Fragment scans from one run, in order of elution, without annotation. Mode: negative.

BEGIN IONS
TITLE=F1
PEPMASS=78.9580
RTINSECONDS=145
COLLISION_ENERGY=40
78.958 999
78.918 92
END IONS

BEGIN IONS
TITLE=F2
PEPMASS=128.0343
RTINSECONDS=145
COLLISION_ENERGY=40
128.035 999
60.335 102
END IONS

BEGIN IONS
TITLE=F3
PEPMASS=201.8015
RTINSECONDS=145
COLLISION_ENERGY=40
201.802 783
166.832 344
164.866 42
164.835 999
156.999 516
129.003 336
123.876 79
89.023 129
END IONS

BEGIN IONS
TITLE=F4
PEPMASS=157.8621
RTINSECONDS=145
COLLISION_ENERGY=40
157.863 220
131.985 60
130.983 999
127.870 61
125.872 167
122.894 58
114.988 188
102.988 280
86.993 210
70.998 95
END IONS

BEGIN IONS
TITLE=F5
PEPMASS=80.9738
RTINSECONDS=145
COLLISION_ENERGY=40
79.145 999
END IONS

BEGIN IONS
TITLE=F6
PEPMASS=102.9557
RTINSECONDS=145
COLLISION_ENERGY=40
88.585 531
74.993 510
60.333 488
57.034 999
END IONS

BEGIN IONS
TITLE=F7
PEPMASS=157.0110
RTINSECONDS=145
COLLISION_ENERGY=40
130.983 999
129.003 290
128.900 59
125.872 221
122.894 36
114.988 229
102.988 311
89.023 325
86.993 193
70.998 121
END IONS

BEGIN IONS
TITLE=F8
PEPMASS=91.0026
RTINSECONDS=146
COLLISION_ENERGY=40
80.146 808
71.132 788
69.911 999
51.353 754
END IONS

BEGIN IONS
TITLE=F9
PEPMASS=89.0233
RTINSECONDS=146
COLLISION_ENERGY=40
89.023 999
87.008 20
71.013 26
END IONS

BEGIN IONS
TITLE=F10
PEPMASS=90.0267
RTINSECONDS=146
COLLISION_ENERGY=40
90.027 999
62.618 86
END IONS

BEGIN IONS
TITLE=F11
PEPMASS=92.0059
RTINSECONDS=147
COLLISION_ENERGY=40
68.104 999
END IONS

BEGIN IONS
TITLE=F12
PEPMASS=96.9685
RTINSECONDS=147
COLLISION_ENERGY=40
79.956 73
78.958 999
END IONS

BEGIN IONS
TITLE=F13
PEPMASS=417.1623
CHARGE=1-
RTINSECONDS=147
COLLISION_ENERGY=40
417.165 999
399.152 563
303.135 497
303.058 452
213.029 444
212.985 497
209.093 460
170.057 642
166.088 499
165.103 372
END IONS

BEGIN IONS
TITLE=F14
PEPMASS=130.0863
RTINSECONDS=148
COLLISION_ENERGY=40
130.086 999
102.988 205
85.065 74
66.021 60
END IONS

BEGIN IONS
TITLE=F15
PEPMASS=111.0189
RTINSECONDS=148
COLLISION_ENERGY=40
111.019 999
62.709 137
END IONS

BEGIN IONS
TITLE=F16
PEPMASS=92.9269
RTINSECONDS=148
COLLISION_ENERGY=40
92.927 999
87.844 186
END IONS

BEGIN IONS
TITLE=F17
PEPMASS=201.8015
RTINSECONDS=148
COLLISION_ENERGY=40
201.801 705
166.832 383
164.835 999
158.000 44
156.999 461
129.003 418
123.876 57
89.023 110
80.069 52
END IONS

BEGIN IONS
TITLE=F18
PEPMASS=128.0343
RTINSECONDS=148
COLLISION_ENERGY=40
128.034 999
80.072 98
70.943 91
END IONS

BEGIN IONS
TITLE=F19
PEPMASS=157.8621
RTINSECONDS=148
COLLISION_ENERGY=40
157.862 203
131.984 63
130.983 999
127.869 62
125.872 134
122.894 35
114.988 172
102.988 339
86.993 191
70.998 103
END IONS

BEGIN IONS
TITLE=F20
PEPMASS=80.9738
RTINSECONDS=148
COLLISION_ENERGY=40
80.915 999
END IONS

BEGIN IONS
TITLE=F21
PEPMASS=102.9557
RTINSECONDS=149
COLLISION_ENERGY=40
80.068 785
61.848 652
57.034 999
END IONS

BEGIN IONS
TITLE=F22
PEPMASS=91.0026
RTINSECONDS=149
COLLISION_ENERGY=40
77.199 999
END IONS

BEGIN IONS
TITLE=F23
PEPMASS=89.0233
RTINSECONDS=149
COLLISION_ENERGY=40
89.023 999
87.008 21
80.071 5
71.013 23
END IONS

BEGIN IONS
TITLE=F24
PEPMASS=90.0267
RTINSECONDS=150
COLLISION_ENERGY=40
90.027 999
56.700 114
END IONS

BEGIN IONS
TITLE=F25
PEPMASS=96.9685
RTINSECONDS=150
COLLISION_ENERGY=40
80.055 11
79.957 72
78.958 999
END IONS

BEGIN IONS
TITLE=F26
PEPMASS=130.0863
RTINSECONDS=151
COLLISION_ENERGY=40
130.086 999
102.987 197
88.039 83
END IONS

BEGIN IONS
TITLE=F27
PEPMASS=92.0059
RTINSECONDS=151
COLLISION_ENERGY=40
59.767 999
END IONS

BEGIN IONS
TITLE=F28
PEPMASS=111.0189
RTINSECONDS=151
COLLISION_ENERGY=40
111.019 999
67.868 121
END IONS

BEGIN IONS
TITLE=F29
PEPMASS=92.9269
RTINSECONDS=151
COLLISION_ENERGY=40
92.927 999
88.188 177
57.715 180
END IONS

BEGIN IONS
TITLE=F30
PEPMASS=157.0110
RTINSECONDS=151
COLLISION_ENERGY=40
130.983 999
130.005 24
129.003 281
125.872 170
122.894 38
114.988 248
102.988 319
89.023 267
86.993 188
70.998 110
END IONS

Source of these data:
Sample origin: Homo sapiens
Mass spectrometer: Thermo Orbitrap Exploris 120
Study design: Whole blood metabolomics of patients with maple syrup urine disease (BCKDHA mutation), patients after liver transplantation, and healthy controls. The design compares disease and post-transplant groups with healthy controls in positive and negative ion modes.
Sample: method: negative ion mode, C18; material: whole blood; chromatography: Reversed phase; ACQUITY UPLC BEH C18 (100 x 2.1mm,1.7um)
Title: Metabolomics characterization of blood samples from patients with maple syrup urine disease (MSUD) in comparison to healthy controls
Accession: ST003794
